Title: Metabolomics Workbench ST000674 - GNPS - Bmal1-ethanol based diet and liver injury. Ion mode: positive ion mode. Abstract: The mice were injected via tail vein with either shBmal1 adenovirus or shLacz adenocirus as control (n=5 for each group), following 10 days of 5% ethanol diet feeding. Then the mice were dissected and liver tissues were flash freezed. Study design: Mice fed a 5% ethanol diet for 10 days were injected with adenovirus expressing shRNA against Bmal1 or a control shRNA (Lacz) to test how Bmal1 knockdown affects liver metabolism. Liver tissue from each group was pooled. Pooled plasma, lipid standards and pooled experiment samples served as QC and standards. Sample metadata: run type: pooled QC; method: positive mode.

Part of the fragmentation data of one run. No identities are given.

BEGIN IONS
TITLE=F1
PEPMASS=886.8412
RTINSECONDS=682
886.8395 100
587.5741 19
589.5896 19
613.5746 10
630.5942 4
869.8208 4
601.5268 3
604.5386 3
589.5202 3
603.5367 2
561.5579 2
587.5050 1
529.4988 1
785.5859 1
591.6185 1
559.5449 1
579.5501 1
879.7320 1
545.5123 1
585.5590 1
135.1163 1
599.5086 1
163.1464 1
121.1037 1
463.4228 1
149.1323 1
263.2389 1
615.6057 1
END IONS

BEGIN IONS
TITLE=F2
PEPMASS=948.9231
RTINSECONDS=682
675.6283 100
649.6143 89
577.5198 87
603.5328 41
88.1138 37
649.5203 17
647.6023 15
549.4905 10
605.5483 10
601.5209 7
913.8912 7
677.6395 6
591.5334 6
661.6072 5
703.6580 5
931.7882 5
89.1166 5
563.5074 5
648.6326 4
633.5803 4
619.5723 3
END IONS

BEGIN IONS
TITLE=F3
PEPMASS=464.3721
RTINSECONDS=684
74.0990 100
464.3758 96
88.1143 28
447.1127 21
343.0203 10
171.1388 4
341.0229 3
153.0914 2
END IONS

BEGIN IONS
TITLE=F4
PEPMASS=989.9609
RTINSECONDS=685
690.6472 100
689.6429 48
604.5375 36
603.5336 23
688.6314 23
606.5527 20
662.6141 19
716.6616 18
632.5696 14
605.5500 13
634.5853 12
660.6003 11
578.5223 11
687.6262 10
661.6104 10
972.8993 8
577.5192 8
631.5659 8
715.6592 7
633.5812 6
659.5952 6
907.7674 6
986.7541 2
265.2536 1
END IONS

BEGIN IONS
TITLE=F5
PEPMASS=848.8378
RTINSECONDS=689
575.5015 100
549.4857 78
577.5172 58
603.5322 20
761.5852 19
551.5001 19
549.5590 13
575.5737 11
831.7390 4
576.5081 2
760.5750 2
547.5358 2
548.4715 2
184.0732 2
265.2544 2
519.5163 2
END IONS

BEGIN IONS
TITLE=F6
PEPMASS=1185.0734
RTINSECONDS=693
1185.0731 100
885.7906 25
603.5333 19
883.7742 12
605.5493 11
1168.0454 5
911.8015 5
631.5651 4
601.5183 3
577.5176 3
857.7594 3
629.5477 2
887.8127 1
575.5003 1
855.7393 1
604.5384 1
913.8152 1
END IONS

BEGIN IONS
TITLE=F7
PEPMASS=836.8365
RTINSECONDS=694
563.5727 100
836.8404 85
535.5428 29
184.0731 5
577.5180 3
777.5911 3
493.4968 3
819.8013 3
537.5236 3
479.4814 2
507.5104 2
651.5330 2
653.5994 2
257.2460 1
537.4840 1
END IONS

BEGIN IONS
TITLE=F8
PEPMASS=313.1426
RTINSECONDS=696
149.0227 100
91.0560 82
205.0862 30
269.0286 12
88.1133 6
239.0671 4
105.0307 4
121.0321 3
65.0424 2
235.9909 2
184.1025 2
300.9592 2
105.0622 2
228.1177 1
252.9741 1
192.9976 1
187.0326 1
END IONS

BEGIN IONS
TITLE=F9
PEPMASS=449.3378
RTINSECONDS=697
449.3411 100
59.0631 47
88.1116 5
328.9782 4
247.1251 3
389.0812 3
366.1790 3
362.2142 3
366.1974 2
419.3409 2
414.2598 1
59.0904 1
127.0849 1
348.1804 1
END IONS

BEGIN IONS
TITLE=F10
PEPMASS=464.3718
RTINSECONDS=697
464.3732 100
74.0984 98
88.1118 13
447.1168 12
171.1426 8
341.0164 6
447.2593 5
102.1291 4
327.0049 4
343.0128 4
429.0851 3
223.0630 3
431.0777 3
447.3199 2
381.2023 2
431.1021 2
342.0168 2
339.1965 2
447.3778 2
429.1070 2
149.0191 2
404.2064 2
140.1091 1
343.0049 1
343.0206 1
327.0355 1
280.1365 1
116.1386 1
END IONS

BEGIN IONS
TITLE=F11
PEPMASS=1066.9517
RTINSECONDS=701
1066.9484 100
1049.9233 98
793.6841 49
177.1634 29
537.4446 16
899.7831 10
603.5123 8
873.7610 4
347.2733 4
669.5582 3
657.5551 3
925.7951 3
643.5410 3
405.3509 3
913.7997 3
121.1010 3
617.5262 2
401.3200 2
361.2887 2
859.7499 2
321.2567 2
911.7835 2
399.3051 2
387.3048 2
413.3207 2
655.5427 2
359.2735 1
351.3044 1
END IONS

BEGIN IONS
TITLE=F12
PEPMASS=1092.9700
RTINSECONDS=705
1092.9708 100
1075.9410 28
793.6857 11
819.6976 9
177.1629 8
537.4446 5
771.7208 4
444.3735 3
925.7953 2
797.7395 1
347.2730 1
603.5151 1
629.5300 1
625.5195 1
401.3226 1
795.7206 1
269.2276 1
597.4891 1
885.7672 1
643.5416 1
899.7811 1
939.8104 1
121.1017 1
405.3515 1
321.2567 1
1027.8385 1
413.3170 1
951.8157 1
END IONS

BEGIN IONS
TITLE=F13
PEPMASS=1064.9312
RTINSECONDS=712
1064.9366 100
1047.9126 14
791.6701 13
793.6866 9
177.1637 7
537.4439 5
321.2581 2
601.4998 2
347.2722 2
603.5137 1
655.5452 1
269.2256 1
365.3207 1
669.5654 1
413.3190 1
401.3216 1
657.5601 1
121.1008 1
361.2906 1
667.5480 1
175.1484 1
137.1337 1
535.4338 1
215.1790 1
END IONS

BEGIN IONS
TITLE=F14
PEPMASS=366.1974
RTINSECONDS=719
279.0945 100
88.1137 57
366.2005 34
201.0470 14
239.1513 5
296.9131 3
263.0196 3
257.2086 3
331.2442 3
139.0123 2
313.2561 2
349.2000 2
149.0256 2
313.9359 2
262.0118 1
331.2756 1
314.9240 1
283.2179 1
278.2094 1
END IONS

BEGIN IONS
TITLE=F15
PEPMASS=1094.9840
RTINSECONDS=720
1094.9888 100
1077.9575 41
177.1633 11
821.7178 9
793.6846 9
537.4449 6
927.8167 4
799.7534 3
797.7369 3
599.5022 2
795.7180 2
347.2727 1
631.5436 1
603.5142 1
953.8293 1
901.8044 1
941.8347 1
121.1015 1
405.3521 1
771.7229 1
361.2900 1
643.5469 1
887.7852 1
401.3213 1
697.5924 1
321.2577 1
669.5607 1
387.3059 1
END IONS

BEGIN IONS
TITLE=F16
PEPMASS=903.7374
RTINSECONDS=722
604.5383 100
603.5341 52
886.7927 6
602.5221 6
606.5535 5
605.5475 3
601.5186 3
630.5558 2
265.2523 1
576.5052 1
578.5261 1
629.5501 1
END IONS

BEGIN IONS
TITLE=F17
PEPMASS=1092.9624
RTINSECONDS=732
1092.9679 100
1075.9341 16
819.6960 14
793.6803 14
177.1637 7
537.4450 5
321.2589 2
603.5126 2
347.2751 2
629.5313 2
669.5588 1
365.3182 1
269.2252 1
683.5761 1
695.5710 1
137.1326 1
401.3203 1
121.1018 1
405.3540 1
657.5571 1
361.2889 1
885.7699 1
643.5414 1
413.3242 1
1089.4446 1
END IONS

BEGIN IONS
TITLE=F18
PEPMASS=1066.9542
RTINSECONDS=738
1066.9500 100
1049.9249 28
793.6847 26
603.5126 10
537.4448 9
177.1637 9
899.7805 3
347.2737 3
269.2260 3
657.5584 2
405.3505 2
643.5463 2
669.5602 2
401.3204 1
617.5287 1
655.5434 1
361.2895 1
399.3050 1
925.7993 1
387.3055 1
121.1012 1
137.1324 1
413.3211 1
189.1633 1
525.4658 1
285.2580 1
203.1792 1
656.5529 1
END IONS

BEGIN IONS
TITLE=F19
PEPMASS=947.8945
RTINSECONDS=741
88.1132 100
602.5214 55
601.5198 30
930.7593 18
648.6354 13
648.5051 13
89.1156 11
881.7664 11
647.6296 9
650.5248 9
649.5220 8
930.9295 8
600.5090 6
626.5277 5
879.7341 5
311.2325 5
930.7344 5
647.4975 5
944.8153 4
650.6402 4
END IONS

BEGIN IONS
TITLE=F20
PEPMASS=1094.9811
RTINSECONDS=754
1094.9852 100
1077.9530 20
821.7129 17
793.6837 16
177.1634 9
537.4442 6
321.2570 3
631.5427 2
603.5129 2
347.2738 2
669.5551 1
269.2256 1
657.5610 1
697.5942 1
365.3204 1
685.5891 1
121.1012 1
405.3514 1
401.3194 1
137.1327 1
643.5428 1
215.1803 1
189.1636 1
361.2874 1
185.1333 1
413.3196 1
927.8043 1
399.3059 1
END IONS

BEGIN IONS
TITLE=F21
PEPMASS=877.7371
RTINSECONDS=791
578.5228 100
604.5375 67
577.5187 54
603.5348 30
860.7770 4
576.5071 3
580.5352 2
265.2533 2
579.5275 2
575.5044 1
606.5529 1
END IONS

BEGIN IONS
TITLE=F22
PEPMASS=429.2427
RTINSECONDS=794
429.2380 100
165.0910 32
88.1140 19
102.1283 14
383.3269 6
103.1317 6
89.1169 4
248.8833 4
383.3397 4
369.0721 4
368.9812 2
368.9460 2
319.1937 2
132.1342 2
128.9533 1
376.9280 1
END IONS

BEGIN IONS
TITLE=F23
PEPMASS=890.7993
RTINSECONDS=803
890.8087 100
591.5345 27
603.5338 13
808.5826 9
832.5871 5
577.5198 5
617.5499 4
789.6193 3
805.5562 3
590.5236 3
605.5458 2
589.5183 2
59.0632 1
808.4731 1
759.5778 1
625.5181 1
830.4985 1
873.7764 1
602.5231 1
593.5595 1
749.5161 1
593.5388 1
788.6268 1
88.1144 1
873.7493 1
575.5104 1
773.4935 1
184.0725 1
END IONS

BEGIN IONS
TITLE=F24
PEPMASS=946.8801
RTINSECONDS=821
946.8737 100
601.5193 12
88.1133 12
929.7555 3
647.5031 2
649.5208 2
625.5183 1
599.5030 1
59.0632 1
782.5659 1
311.2375 1
647.6292 1
END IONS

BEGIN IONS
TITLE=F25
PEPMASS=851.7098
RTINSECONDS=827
851.7078 100
578.5215 39
577.5178 18
552.5059 16
551.5027 9
623.5030 3
816.6648 3
764.5245 2
800.6257 2
579.5251 1
550.4896 1
597.4850 1
580.5307 1
764.6270 1
788.5173 1
576.5062 1
605.5435 1
834.6882 1
834.7617 1
571.4720 1
834.6526 1
575.4956 1
849.0827 1
782.5604 1
595.4647 1
764.4696 1
764.5994 1
END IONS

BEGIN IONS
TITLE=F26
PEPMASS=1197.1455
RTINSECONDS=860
1197.1449 100
897.8615 36
603.5339 16
1180.1156 2
869.8302 1
631.5635 1
END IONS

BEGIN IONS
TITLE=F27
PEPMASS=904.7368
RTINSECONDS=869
605.5464 100
904.7355 83
604.5388 42
603.5338 41
631.5626 12
577.5177 11
887.8020 5
607.5603 3
602.5231 2
606.5517 2
265.2533 1
END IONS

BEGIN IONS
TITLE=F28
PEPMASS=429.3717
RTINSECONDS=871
165.0911 100
429.3734 94
88.1139 34
383.3299 22
102.1295 17
321.2086 14
103.1309 9
89.1171 8
205.1214 7
369.0091 7
369.2016 7
411.2667 3
325.0166 3
116.1426 3
59.0645 3
309.0571 3
END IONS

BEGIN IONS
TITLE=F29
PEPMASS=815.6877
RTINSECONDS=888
815.6952 100
184.0729 21
674.5148 2
185.0766 1
772.4927 1
630.5508 1
797.6853 1
748.4907 1
END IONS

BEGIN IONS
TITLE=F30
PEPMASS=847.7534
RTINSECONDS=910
847.7569 100
760.5843 67
576.5056 22
550.4888 13
548.4745 12
574.4917 12
184.0743 9
575.5022 8
602.5215 6
547.4723 6
549.4858 5
573.4846 5
830.7344 4
789.6141 4
601.5270 2
743.4523 2
575.5298 1
784.4808 1
787.6747 1
604.5343 1
662.6357 1
759.5604 1
578.5134 1
759.5825 1
789.5467 1
789.5746 1
340.2937 1
END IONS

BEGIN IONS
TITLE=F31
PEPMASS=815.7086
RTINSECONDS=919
815.6982 100
184.0730 21
674.5233 1
797.6823 1
185.0756 1
630.5518 1
772.4907 1
END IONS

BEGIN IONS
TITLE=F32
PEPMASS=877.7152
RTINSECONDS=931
578.5212 100
877.7218 64
604.5372 58
577.5172 50
603.5339 28
860.7765 4
576.5063 2
575.5042 2
580.5317 2
579.5289 1
265.2513 1
606.5516 1
END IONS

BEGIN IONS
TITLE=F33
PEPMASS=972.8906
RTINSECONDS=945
972.8863 100
88.1136 11
847.5383 6
627.5316 3
937.6901 2
877.5772 1
907.6288 1
937.6654 1
623.3102 1
955.7980 1
763.4861 1
END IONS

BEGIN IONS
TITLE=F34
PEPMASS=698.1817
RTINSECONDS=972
638.1584 100
698.1791 53
594.1690 19
521.1414 14
656.1692 7
498.1534 2
579.1411 2
550.1878 1
END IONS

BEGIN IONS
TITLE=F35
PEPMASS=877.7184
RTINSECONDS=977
578.5215 100
877.7172 84
604.5382 62
577.5183 55
603.5339 28
860.7759 4
576.5049 3
580.5370 2
790.6083 2
606.5533 2
597.4796 2
602.5206 1
265.2538 1
874.9796 1
END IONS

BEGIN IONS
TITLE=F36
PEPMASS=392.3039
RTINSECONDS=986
149.0232 100
150.0266 48
167.0335 12
280.1625 7
168.0374 6
279.1591 3
71.0880 3
113.1329 2
271.9406 2
57.0729 2
296.9154 2
121.0291 2
262.1516 2
331.9521 2
314.9247 2
261.1473 1
114.1368 1
END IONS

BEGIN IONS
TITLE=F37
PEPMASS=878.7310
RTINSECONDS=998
878.7225 100
579.5268 25
605.5433 19
578.5206 19
577.5183 12
604.5350 11
603.5327 3
861.7857 2
576.5067 1
265.2519 1
END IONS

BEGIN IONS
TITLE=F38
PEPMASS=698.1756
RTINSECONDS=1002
638.1581 100
698.1792 51
594.1682 21
521.1414 12
656.1669 6
498.1539 3
579.1483 2
550.1803 1
END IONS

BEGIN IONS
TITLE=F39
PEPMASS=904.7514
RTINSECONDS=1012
904.7444 100
605.5441 54
604.5367 24
603.5321 21
631.5653 7
577.5190 6
887.7913 2
607.5616 2
602.5237 1
606.5458 1
265.2496 1
END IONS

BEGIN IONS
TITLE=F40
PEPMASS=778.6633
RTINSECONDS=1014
743.6230 100
778.6589 75
473.3306 29
221.0479 21
761.6273 14
725.6127 11
461.2955 7
116.1433 6
719.4637 5
237.0417 4
595.4681 4
193.0157 4
489.3229 3
713.5788 3
491.3410 3
731.5780 3
637.5209 2
209.0125 2
617.1805 2
579.5254 2
760.6326 2
235.0267 1
573.4888 1
760.6615 1
END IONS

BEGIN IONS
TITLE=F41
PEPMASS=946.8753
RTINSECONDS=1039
946.8729 100
601.5163 14
88.1129 13
929.7599 3
649.5144 2
647.5036 2
782.5500 2
59.0636 1
END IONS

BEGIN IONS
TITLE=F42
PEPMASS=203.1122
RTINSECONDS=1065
82.9989 100
143.0562 89
101.0085 79
203.1131 32
143.0187 13
102.0946 12
102.1279 9
161.9688 8
143.0350 7
101.9481 5
102.9531 4
125.9628 3
111.0019 2
END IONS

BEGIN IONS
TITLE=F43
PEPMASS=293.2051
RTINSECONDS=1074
293.2047 100
102.1299 16
88.1129 7
251.1061 6
210.0798 5
237.1069 4
149.0240 3
251.1484 3
192.0639 3
210.1270 3
88.1251 3
209.0995 2
209.1138 2
209.1485 2
193.1025 2
251.1864 2
210.1673 2
208.1445 1
192.1123 1
138.0634 1
60.0801 1
210.1161 1
164.0864 1
125.0634 1
END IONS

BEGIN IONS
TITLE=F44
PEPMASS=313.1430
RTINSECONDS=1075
91.0548 100
149.0214 97
313.1461 48
205.0870 38
65.0409 12
121.0274 9
212.1259 8
164.9219 6
142.0891 3
END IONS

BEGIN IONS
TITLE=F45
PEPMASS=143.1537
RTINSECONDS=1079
143.1546 100
101.1087 14
59.0637 12
84.0824 7
102.0930 3
83.0490 1
125.1095 1
83.0047 1
60.0466 1
126.0997 1
101.0081 1
END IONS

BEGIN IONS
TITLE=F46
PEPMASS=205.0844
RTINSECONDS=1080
170.9641 100
169.9669 53
145.0564 49
128.9597 30
164.9222 28
84.9944 26
85.0043 18
187.9906 15
145.0191 13
127.9625 13
103.0117 11
103.0057 4
101.0103 4
END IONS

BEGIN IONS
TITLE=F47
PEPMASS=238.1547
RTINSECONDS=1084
238.1528 100
136.9233 35
196.1097 28
84.0871 20
98.9796 14
221.1520 11
196.1470 11
177.9464 10
155.0838 8
220.0297 7
112.0552 7
196.9186 7
196.1273 7
193.1538 7
137.0374 7
88.1159 6
137.0290 6
87.0473 4
160.0378 4
160.0021 4
155.0317 4
154.1004 4
154.0531 4
196.9522 3
57.0776 3
155.1064 3
154.0184 3
151.0828 3
END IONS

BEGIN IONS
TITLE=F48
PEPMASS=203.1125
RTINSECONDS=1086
82.9985 100
101.0089 100
143.0564 67
143.0175 30
186.1240 23
161.9692 23
161.0284 10
101.9514 6
185.0865 5
143.0309 4
168.1030 3
128.9559 2
END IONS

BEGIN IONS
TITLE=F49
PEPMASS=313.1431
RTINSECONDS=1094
149.0226 100
91.0555 81
313.1421 61
205.0859 20
239.0680 5
294.8234 4
65.0427 4
121.0306 3
254.1157 3
252.8978 3
212.1448 2
192.9489 2
296.1663 2
295.1979 2
294.9240 2
194.8843 2
296.1901 2
294.8767 2
165.1198 2
268.1366 2
253.0391 1
110.0639 1
154.9025 1
END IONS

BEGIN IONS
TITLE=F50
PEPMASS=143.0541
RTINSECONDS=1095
101.1080 100
59.0639 69
84.0834 52
102.0928 45
101.0151 12
83.0002 7
60.0515 6
83.0459 5
101.0300 4
60.0448 3
101.0648 3
97.0822 3
END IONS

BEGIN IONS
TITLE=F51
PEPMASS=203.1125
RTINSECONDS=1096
82.9988 100
143.0555 97
101.0076 61
143.0180 36
203.1117 33
161.0964 12
101.9514 7
81.0375 4
185.0739 3
161.0310 3
111.0024 3
END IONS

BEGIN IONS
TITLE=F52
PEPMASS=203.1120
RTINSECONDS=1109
82.9994 100
143.0546 83
101.0089 78
203.1125 23
143.0172 17
111.0058 11
161.0630 11
102.0926 8
128.9519 6
161.9629 4
173.1136 3
101.9479 2
101.9564 2
101.9721 2
101.0308 2
83.9953 1
END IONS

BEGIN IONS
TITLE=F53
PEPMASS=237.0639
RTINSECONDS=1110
98.9757 100
158.9952 51
159.0318 41
219.0176 15
219.0543 13
219.0901 10
159.0685 7
54.9884 6
219.1354 5
177.0745 5
99.0144 5
157.0518 5
177.0067 4
195.0742 4
153.0766 4
159.1150 3
176.9518 3
136.0541 2
154.0079 2
195.1134 2
96.9952 2
177.0556 2
219.1177 2
71.9524 2
195.9210 2
219.1522 1
195.9581 1
192.8998 1
END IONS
